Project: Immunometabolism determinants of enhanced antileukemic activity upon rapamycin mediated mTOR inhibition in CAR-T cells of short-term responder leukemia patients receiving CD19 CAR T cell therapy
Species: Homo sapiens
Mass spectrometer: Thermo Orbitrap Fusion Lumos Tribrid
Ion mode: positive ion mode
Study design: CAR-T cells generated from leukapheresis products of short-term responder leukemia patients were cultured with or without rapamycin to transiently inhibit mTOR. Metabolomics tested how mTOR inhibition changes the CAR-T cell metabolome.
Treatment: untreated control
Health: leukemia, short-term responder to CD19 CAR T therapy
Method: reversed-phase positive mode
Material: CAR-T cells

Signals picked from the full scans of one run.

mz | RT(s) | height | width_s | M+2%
296.1555 | 998 | 5.9e5 | 9 | -
624.5920 | 998 | 5.6e5 | 8 | -
361.1836 | 998 | 4.8e5 | 4 | -
517.2617 | 999 | 2.0e6 | 36 | -
283.1538 | 999 | 1.6e6 | 104 | -
397.2208 | 999 | 1.3e6 | 20 | -
539.2828 | 999 | 1.1e6 | 41 | -
411.2362 | 999 | 1.1e6 | 35 | -
587.3036 | 999 | 1.0e6 | 21 | -
349.1991 | 999 | 8.8e5 | 10 | -
249.1484 | 999 | 8.7e5 | 18 | -
404.1971 | 999 | 8.5e5 | 15 | -
426.2181 | 999 | 8.3e5 | 28 | -
431.1887 | 999 | 7.9e5 | 34 | -
489.4665 | 999 | 7.0e5 | 8 | -
157.0860 | 999 | 5.8e5 | 4 | -
543.3140 | 999 | 5.8e5 | 4 | -
758.2210 | 999 | 5.4e5 | 9 | -
367.2099 | 999 | 1.6e6 | 45 | -
541.2984 | 999 | 1.5e6 | 36 | -
124.0756 | 999 | 1.5e6 | 102 | -
453.2095 | 999 | 1.4e6 | 25 | -
297.1693 | 999 | 1.4e6 | 89 | -
251.1266 | 999 | 1.3e6 | 36 | -
497.2357 | 999 | 1.2e6 | 38 | -
287.1476 | 999 | 9.6e5 | 30 | -
569.2930 | 999 | 9.6e5 | 16 | -
237.1104 | 999 | 8.0e5 | 30 | -
460.2231 | 999 | 7.7e5 | 16 | -
437.2529 | 999 | 7.5e5 | 5 | -
483.2198 | 999 | 7.4e5 | 25 | -
302.1600 | 999 | 7.2e5 | 82 | -
337.1258 | 999 | 6.7e5 | 25 | -
487.2512 | 999 | 6.5e5 | 21 | -
510.4877 | 999 | 5.5e5 | 5 | -
531.4387 | 999 | 4.9e5 | 3 | -
483.2564 | 1000 | 2.1e6 | 40 | -
327.1786 | 1000 | 2.0e6 | 40 | -
211.1329 | 1000 | 1.6e6 | 149 | -
253.1429 | 1000 | 1.5e6 | 107 | -
459.2570 | 1000 | 1.0e6 | 23 | -
279.1579 | 1000 | 1.0e6 | 34 | -
499.2880 | 1000 | 9.5e5 | 35 | -
681.4844 | 1000 | 9.4e5 | 7 | -
175.1118 | 1000 | 8.7e5 | 24 | -
325.1259 | 1000 | 8.5e5 | 22 | -
824.5799 | 1000 | 7.9e5 | 9 | -
613.3193 | 1000 | 7.7e5 | 25 | -
158.9640 | 1000 | 7.4e5 | 18 | -
486.4515 | 1000 | 7.1e5 | 7 | -
225.1122 | 1000 | 6.9e5 | 23 | -
321.1310 | 1000 | 6.7e5 | 9 | -
344.2431 | 1000 | 6.0e5 | 4 | -
299.1853 | 1000 | 5.8e5 | 9 | -
343.2108 | 1000 | 5.2e5 | 5 | -
225.1486 | 1000 | 5.1e5 | 3 | -
998.2870 | 1000 | 1.4e6 | 24 | -
265.1431 | 1000 | 9.7e5 | 118 | -
312.1502 | 1000 | 8.5e5 | 30 | -
440.2335 | 1000 | 6.1e5 | 6 | -
487.2146 | 1000 | 5.5e5 | 12 | -
554.1756 | 1000 | 5.5e5 | 3 | -
458.2433 | 1000 | 5.4e5 | 6 | -
194.1540 | 1000 | 5.1e5 | 5 | -
495.2199 | 1000 | 4.6e5 | 4 | -
267.1206 | 1001 | 1.6e6 | 35 | -
365.1938 | 1001 | 1.4e6 | 38 | -
423.1991 | 1001 | 1.4e6 | 30 | -
413.2662 | 1001 | 1.2e6 | 5 | -
178.1227 | 1001 | 1.1e6 | 90 | -
427.1939 | 1001 | 1.1e6 | 39 | -
523.2881 | 1001 | 9.8e5 | 34 | -
391.2840 | 1001 | 9.6e5 | 6 | -
1002.2739 | 1001 | 8.0e5 | 13 | -
750.5427 | 1001 | 7.1e5 | 15 | -
339.1204 | 1001 | 6.9e5 | 18 | -
366.2117 | 1001 | 5.8e5 | 5 | -
423.2362 | 1001 | 1.4e6 | 35 | -
475.4124 | 1001 | 1.2e6 | 9 | -
351.2157 | 1001 | 1.1e6 | 39 | -
379.2100 | 1001 | 9.2e5 | 18 | -
455.2634 | 1001 | 7.4e5 | 43 | -
335.1466 | 1001 | 6.7e5 | 16 | -
553.2618 | 1001 | 6.6e5 | 8 | -
442.2127 | 1001 | 5.8e5 | 11 | -
181.0861 | 1001 | 5.7e5 | 7 | -
413.1783 | 1002 | 1.2e6 | 27 | -
281.1364 | 1003 | 1.9e6 | 42 | -
401.2150 | 1003 | 1.9e6 | 38 | -
401.1782 | 1003 | 1.7e6 | 26 | -
385.2204 | 1003 | 1.6e6 | 34 | -
295.1155 | 1003 | 1.5e6 | 39 | -
395.1676 | 1003 | 1.2e6 | 42 | -
379.1727 | 1003 | 1.1e6 | 42 | -
445.2409 | 1003 | 1.1e6 | 28 | -
525.3039 | 1003 | 1.0e6 | 42 | -
553.2987 | 1003 | 9.5e5 | 30 | -
122.1012 | 1003 | 9.3e5 | 4 | -
256.1544 | 1003 | 9.0e5 | 101 | -
421.2202 | 1003 | 8.2e5 | 43 | -
352.1965 | 1003 | 8.1e5 | 14 | -
335.1833 | 1003 | 7.9e5 | 42 | -
301.1643 | 1003 | 7.1e5 | 27 | -
585.2879 | 1003 | 6.5e5 | 7 | -
479.4821 | 1003 | 6.4e5 | 5 | -
349.1622 | 1003 | 6.4e5 | 7 | -
537.3041 | 1003 | 5.4e5 | 5 | -
499.2513 | 1003 | 2.1e6 | 39 | -
441.2463 | 1003 | 1.9e6 | 30 | -
461.2356 | 1003 | 1.9e6 | 24 | -
513.2668 | 1003 | 1.6e6 | 36 | -
357.1518 | 1003 | 1.6e6 | 30 | -
485.2722 | 1003 | 1.4e6 | 27 | -
283.1153 | 1003 | 1.4e6 | 21 | -
307.1522 | 1003 | 1.2e6 | 41 | -
435.4196 | 1003 | 1.2e6 | 9 | -
555.2772 | 1003 | 1.0e6 | 22 | -
399.2371 | 1003 | 1.0e6 | 36 | -
444.2282 | 1003 | 9.9e5 | 39 | -
599.3401 | 1003 | 8.6e5 | 25 | -
475.2512 | 1003 | 8.5e5 | 41 | -
469.2041 | 1003 | 7.4e5 | 36 | -
230.1400 | 1003 | 7.4e5 | 12 | -
419.1888 | 1003 | 6.9e5 | 25 | -
541.2617 | 1003 | 6.6e5 | 18 | -
161.0961 | 1003 | 6.4e5 | 14 | -
649.3407 | 1003 | 6.3e5 | 6 | -
151.0754 | 1003 | 6.0e5 | 16 | -
287.0891 | 1003 | 5.6e5 | 11 | -
377.2667 | 1003 | 5.2e5 | 3 | -
411.1991 | 1004 | 1.8e6 | 38 | -
371.3154 | 1004 | 1.6e6 | 6 | -
529.2618 | 1004 | 1.3e6 | 24 | -
271.1154 | 1004 | 1.3e6 | 28 | -
345.1892 | 1004 | 1.2e6 | 34 | -
559.3087 | 1004 | 1.2e6 | 38 | -
293.1740 | 1004 | 1.1e6 | 38 | -
439.1939 | 1004 | 9.8e5 | 41 | -
475.2144 | 1004 | 9.0e5 | 35 | -
665.4606 | 1004 | 8.1e5 | 20 | -
591.2985 | 1004 | 8.0e5 | 24 | -
534.3273 | 1004 | 7.6e5 | 6 | -
427.2681 | 1004 | 7.1e5 | 15 | -
510.2909 | 1004 | 5.8e5 | 11 | -
253.1046 | 1004 | 5.8e5 | 8 | -
435.2359 | 1004 | 4.9e5 | 4 | -
501.2670 | 1004 | 2.0e6 | 31 | -
417.2097 | 1004 | 1.4e6 | 36 | -
515.2825 | 1004 | 1.3e6 | 23 | -
285.1313 | 1004 | 1.1e6 | 28 | -
329.1952 | 1004 | 1.0e6 | 64 | -
355.2106 | 1004 | 9.2e5 | 35 | -
244.1544 | 1004 | 8.7e5 | 55 | -
679.4485 | 1004 | 8.6e5 | 12 | -
491.4073 | 1004 | 8.4e5 | 16 | -
343.2107 | 1004 | 7.9e5 | 9 | -
506.2957 | 1004 | 7.6e5 | 10 | -
459.2004 | 1004 | 6.3e5 | 25 | -
851.2512 | 1004 | 5.7e5 | 6 | -
239.1492 | 1004 | 5.0e5 | 13 | -
473.2355 | 1005 | 2.0e6 | 35 | -
297.1314 | 1005 | 1.9e6 | 38 | -
471.2198 | 1005 | 1.7e6 | 25 | -
339.1414 | 1005 | 1.7e6 | 36 | -
383.1676 | 1005 | 1.6e6 | 36 | -
481.2407 | 1005 | 1.5e6 | 39 | -
497.2723 | 1005 | 1.4e6 | 28 | -
359.1678 | 1005 | 1.4e6 | 24 | -
425.2518 | 1005 | 1.4e6 | 28 | -
429.2095 | 1005 | 1.2e6 | 39 | -
573.2877 | 1005 | 1.2e6 | 27 | -
477.2302 | 1005 | 1.1e6 | 37 | -
299.1481 | 1005 | 1.1e6 | 51 | -
489.2305 | 1005 | 9.7e5 | 39 | -
527.2828 | 1005 | 9.1e5 | 20 | -
465.2461 | 1005 | 9.0e5 | 39 | -
335.2204 | 1005 | 8.8e5 | 23 | -
363.1780 | 1005 | 8.1e5 | 31 | -
571.2722 | 1005 | 6.9e5 | 12 | -
519.2772 | 1005 | 6.8e5 | 34 | -
473.3967 | 1005 | 6.7e5 | 8 | -
473.3177 | 1005 | 6.6e5 | 2 | -
425.1785 | 1005 | 6.5e5 | 20 | -
359.2052 | 1005 | 6.3e5 | 7 | -
433.4040 | 1005 | 5.8e5 | 10 | -
573.3242 | 1005 | 5.2e5 | 14 | -
161.1325 | 1005 | 4.7e5 | 11 | -
557.2930 | 1005 | 1.4e6 | 38 | -
413.2150 | 1005 | 1.3e6 | 37 | -
533.2566 | 1005 | 1.2e6 | 36 | -
369.1519 | 1005 | 1.0e6 | 33 | -
571.3088 | 1005 | 8.8e5 | 38 | -
471.2570 | 1005 | 8.1e5 | 24 | -
416.1973 | 1005 | 8.0e5 | 7 | -
555.3142 | 1005 | 7.8e5 | 40 | -
422.2386 | 1005 | 7.8e5 | 10 | -
111.0440 | 1005 | 6.1e5 | 7 | -
451.4148 | 1005 | 5.5e5 | 5 | -
309.1312 | 1006 | 1.7e6 | 29 | -
341.1955 | 1006 | 1.7e6 | 128 | -
469.2408 | 1006 | 1.5e6 | 28 | -
467.2620 | 1006 | 1.4e6 | 44 | -
934.6392 | 1006 | 1.3e6 | 5 | -
371.1672 | 1006 | 1.2e6 | 36 | -
279.1205 | 1006 | 1.1e6 | 39 | -
535.2718 | 1006 | 1.0e6 | 35 | -
527.2462 | 1006 | 8.1e5 | 24 | -
643.3290 | 1006 | 6.1e5 | 4 | -
681.4839 | 1006 | 6.1e5 | 3 | -
469.2776 | 1006 | 4.9e5 | 7 | -
595.3098 | 1006 | 4.8e5 | 4 | -
330.1605 | 1007 | 1.8e6 | 38 | -
511.2512 | 1007 | 1.3e6 | 37 | -
443.2624 | 1007 | 9.7e5 | 32 | -
351.1414 | 1007 | 8.8e5 | 34 | -
451.2306 | 1007 | 7.9e5 | 40 | -
321.1679 | 1007 | 7.8e5 | 33 | -
547.2724 | 1007 | 7.6e5 | 23 | -
315.1800 | 1007 | 6.8e5 | 9 | -
509.2727 | 1007 | 6.5e5 | 8 | -
297.2426 | 1007 | 5.2e5 | 10 | -
387.2367 | 1007 | 4.9e5 | 6 | -
361.1838 | 1007 | 4.7e5 | 4 | -
345.1519 | 1007 | 1.9e6 | 36 | -
515.2460 | 1007 | 1.3e6 | 31 | -
531.2771 | 1007 | 1.2e6 | 24 | -
357.1894 | 1007 | 1.1e6 | 25 | -
457.2042 | 1007 | 1.0e6 | 37 | -
386.1865 | 1007 | 1.0e6 | 28 | -
575.3036 | 1007 | 1.0e6 | 40 | -
401.1572 | 1007 | 1.0e6 | 29 | -
822.5605 | 1007 | 7.7e5 | 10 | -
235.1326 | 1007 | 7.4e5 | 37 | -
539.3196 | 1007 | 7.0e5 | 9 | -
147.9837 | 1007 | 6.9e5 | 18 | -
491.2459 | 1007 | 6.4e5 | 10 | -
451.2681 | 1007 | 6.3e5 | 6 | -
413.1573 | 1007 | 5.6e5 | 12 | -
695.4428 | 1007 | 5.4e5 | 8 | -
191.1068 | 1007 | 5.4e5 | 14 | -
299.1855 | 1007 | 5.3e5 | 4 | -
462.2388 | 1007 | 4.6e5 | 7 | -
782.5682 | 1008 | 1.9e6 | 29 | -
468.4409 | 1008 | 1.5e6 | 14 | -
809.5854 | 1008 | 1.4e6 | 12 | -
481.2779 | 1008 | 1.1e6 | 42 | -
812.6154 | 1008 | 9.5e5 | 22 | -
393.2259 | 1008 | 8.0e5 | 9 | -
517.4228 | 1008 | 7.1e5 | 10 | -
157.0859 | 1008 | 7.0e5 | 8 | -
419.1680 | 1008 | 6.6e5 | 16 | -
348.2378 | 1008 | 5.5e5 | 6 | -
458.2440 | 1008 | 5.4e5 | 6 | -
255.1954 | 1008 | 5.4e5 | 3 | -
399.1628 | 1008 | 4.9e5 | 5 | -
226.9517 | 1008 | 1.9e6 | 17 | -
395.2042 | 1008 | 1.7e6 | 41 | -
293.1364 | 1008 | 1.2e6 | 36 | -
495.2566 | 1008 | 1.2e6 | 40 | -
369.2265 | 1008 | 1.1e6 | 85 | -
429.0886 | 1008 | 7.9e5 | 15 | -
154.0863 | 1008 | 7.0e5 | 29 | -
385.1620 | 1008 | 7.0e5 | 17 | -
291.1206 | 1008 | 6.7e5 | 24 | -
302.1598 | 1008 | 5.9e5 | 8 | -
338.2173 | 1008 | 5.8e5 | 12 | -
376.1965 | 1008 | 5.8e5 | 9 | -
388.2022 | 1008 | 5.8e5 | 10 | -
545.2568 | 1008 | 5.2e5 | 5 | -
788.6075 | 1009 | 1.7e6 | 28 | -
775.5674 | 1009 | 1.3e6 | 32 | -
403.1728 | 1009 | 6.9e5 | 7 | -
813.6848 | 1009 | 6.8e5 | 23 | -
513.2303 | 1009 | 6.6e5 | 13 | -
780.5529 | 1009 | 5.9e5 | 11 | -
248.0589 | 1009 | 5.7e5 | 3 | -
299.0620 | 1009 | 5.3e5 | 7 | -
410.2238 | 1009 | 5.2e5 | 8 | -
257.1383 | 1009 | 5.2e5 | 14 | -
796.5459 | 1009 | 9.3e5 | 15 | -
265.1047 | 1009 | 9.1e5 | 33 | -
756.5533 | 1009 | 8.3e5 | 24 | -
381.1518 | 1009 | 7.6e5 | 16 | -
518.2646 | 1009 | 7.3e5 | 10 | -
329.1366 | 1009 | 7.3e5 | 9 | -
416.2642 | 1009 | 7.1e5 | 8 | -
415.2315 | 1009 | 7.0e5 | 17 | -
511.2886 | 1009 | 6.4e5 | 3 | -
479.2249 | 1009 | 5.9e5 | 5 | -
490.3009 | 1009 | 5.6e5 | 3 | -
209.1535 | 1009 | 5.5e5 | 5 | -
517.2983 | 1009 | 5.0e5 | 4 | -
396.3918 | 1009 | 4.9e5 | 7 | -
378.2484 | 1009 | 4.4e5 | 5 | -
783.5715 | 1010 | 1.0e6 | 30 | -
758.5685 | 1010 | 9.4e5 | 30 | -
525.2669 | 1010 | 8.0e5 | 24 | -
417.3705 | 1010 | 6.9e5 | 5 | -
466.2647 | 1010 | 5.6e5 | 13 | -
341.1365 | 1010 | 5.5e5 | 8 | -
553.2617 | 1010 | 4.8e5 | 3 | -
357.1310 | 1011 | 1.0e6 | 16 | -
467.2251 | 1011 | 9.3e5 | 39 | -
296.1556 | 1011 | 6.3e5 | 5 | -
589.3194 | 1011 | 6.0e5 | 5 | -
783.1858 | 1011 | 5.7e5 | 7 | -
205.1224 | 1011 | 5.1e5 | 13 | -
543.2776 | 1011 | 4.8e5 | 5 | -
194.1176 | 1011 | 1.2e6 | 43 | -
327.1205 | 1011 | 8.6e5 | 24 | -
166.0862 | 1011 | 7.0e5 | 12 | -
407.2416 | 1011 | 7.0e5 | 12 | -
797.1612 | 1011 | 6.2e5 | 12 | -
359.1467 | 1011 | 4.3e5 | 7 | -
412.4150 | 1011 | 4.1e5 | 4 | -
395.3882 | 1012 | 1.7e6 | 10 | -
111.5212 | 1012 | 1.5e6 | 3 | -
105.9537 | 1012 | 5.5e5 | 18 | -
228.2323 | 1012 | 4.4e5 | 3 | -
306.8948 | 1012 | 1.0e6 | 5 | -
213.1485 | 1012 | 6.5e5 | 8 | -
475.1940 | 1012 | 5.9e5 | 5 | -
364.1968 | 1012 | 5.4e5 | 10 | -
230.1398 | 1012 | 5.2e5 | 5 | -
813.6190 | 1012 | 5.1e5 | 18 | -
111.0440 | 1012 | 3.2e5 | 8 | -
180.1020 | 1013 | 1.6e6 | 10 | -
781.1868 | 1013 | 1.2e6 | 8 | -
238.9075 | 1013 | 1.1e6 | 7 | -
112.5193 | 1013 | 8.3e5 | 3 | -
741.1953 | 1013 | 8.1e5 | 9 | 62
503.1075 | 1013 | 5.5e5 | 17 | -
326.1662 | 1013 | 5.4e5 | 5 | -
240.9029 | 1013 | 5.1e5 | 3 | -
462.2701 | 1013 | 4.9e5 | 8 | -
295.2270 | 1013 | 3.8e5 | 7 | -
169.1222 | 1013 | 3.2e5 | 16 | -
101.0103 | 1014 | 5.5e5 | 9 | -
174.9568 | 1014 | 5.4e5 | 13 | -
292.1758 | 1014 | 5.0e5 | 13 | -
437.2539 | 1014 | 4.8e5 | 4 | -
798.1619 | 1014 | 4.7e5 | 6 | -
423.2518 | 1014 | 4.7e5 | 5 | -
120.0255 | 1014 | 4.0e5 | 13 | -
359.8771 | 1014 | 7.9e5 | 7 | -
386.8380 | 1014 | 7.0e5 | 3 | -
284.9110 | 1014 | 6.1e5 | 11 | -
101.5087 | 1015 | 1.7e6 | 10 | -
344.2068 | 1015 | 4.5e5 | 8 | -
223.1695 | 1015 | 3.9e5 | 8 | -
102.0336 | 1015 | 1.7e6 | 4 | -
101.0116 | 1015 | 7.9e5 | 6 | -
114.0165 | 1015 | 7.1e5 | 10 | -
295.8817 | 1015 | 6.9e5 | 5 | -
161.9695 | 1015 | 5.0e5 | 9 | -
102.5086 | 1015 | 5.0e5 | 11 | -
147.1168 | 1015 | 4.0e5 | 13 | -
115.9640 | 1016 | 2.0e6 | 16 | -
293.8854 | 1016 | 1.9e6 | 7 | -
332.9163 | 1016 | 1.5e6 | 7 | -
142.9912 | 1016 | 1.4e6 | 10 | -
334.9117 | 1016 | 1.3e6 | 7 | -
257.9393 | 1016 | 1.2e6 | 5 | -
188.9786 | 1016 | 1.1e6 | 9 | -
145.9544 | 1016 | 1.1e6 | 7 | -
108.5175 | 1016 | 7.1e5 | 10 | -
110.0087 | 1016 | 6.6e5 | 8 | -
361.8725 | 1016 | 6.3e5 | 5 | -
125.9722 | 1016 | 6.0e5 | 9 | -
309.9005 | 1016 | 5.8e5 | 6 | -
298.9662 | 1016 | 5.6e5 | 3 | -
259.9352 | 1016 | 5.2e5 | 3 | -
311.8960 | 1016 | 4.6e5 | 6 | -
153.0328 | 1016 | 4.4e5 | 6 | -
167.9863 | 1016 | 4.4e5 | 8 | -
336.9078 | 1016 | 4.1e5 | 4 | -
138.0993 | 1016 | 3.1e5 | 6 | -
361.1260 | 1016 | 3.0e5 | 7 | -
123.0403 | 1017 | 2.0e6 | 10 | -
100.0139 | 1017 | 1.9e6 | 10 | -
143.9809 | 1017 | 1.2e6 | 10 | -
117.9595 | 1017 | 8.0e5 | 12 | -
209.0129 | 1017 | 7.6e5 | 9 | -
131.5335 | 1017 | 7.2e5 | 11 | -
354.9320 | 1017 | 5.0e5 | 19 | -
109.5153 | 1017 | 4.4e5 | 7 | -
239.9668 | 1017 | 4.1e5 | 5 | -
142.9839 | 1017 | 3.8e5 | 10 | -
138.0274 | 1017 | 3.8e5 | 6 | -
161.1325 | 1017 | 2.9e5 | 6 | -
112.5196 | 1017 | 1.3e6 | 7 | -
165.9909 | 1017 | 1.3e6 | 10 | -
100.0113 | 1017 | 1.1e6 | 13 | -
369.3514 | 1017 | 1.0e6 | 15 | -
185.9834 | 1017 | 7.6e5 | 9 | -
116.9719 | 1017 | 6.8e5 | 9 | -
421.8476 | 1017 | 3.6e5 | 5 | -
346.1344 | 1017 | 3.5e5 | 6 | -
156.9906 | 1018 | 1.7e6 | 11 | -
826.5934 | 1018 | 6.4e5 | 16 | -
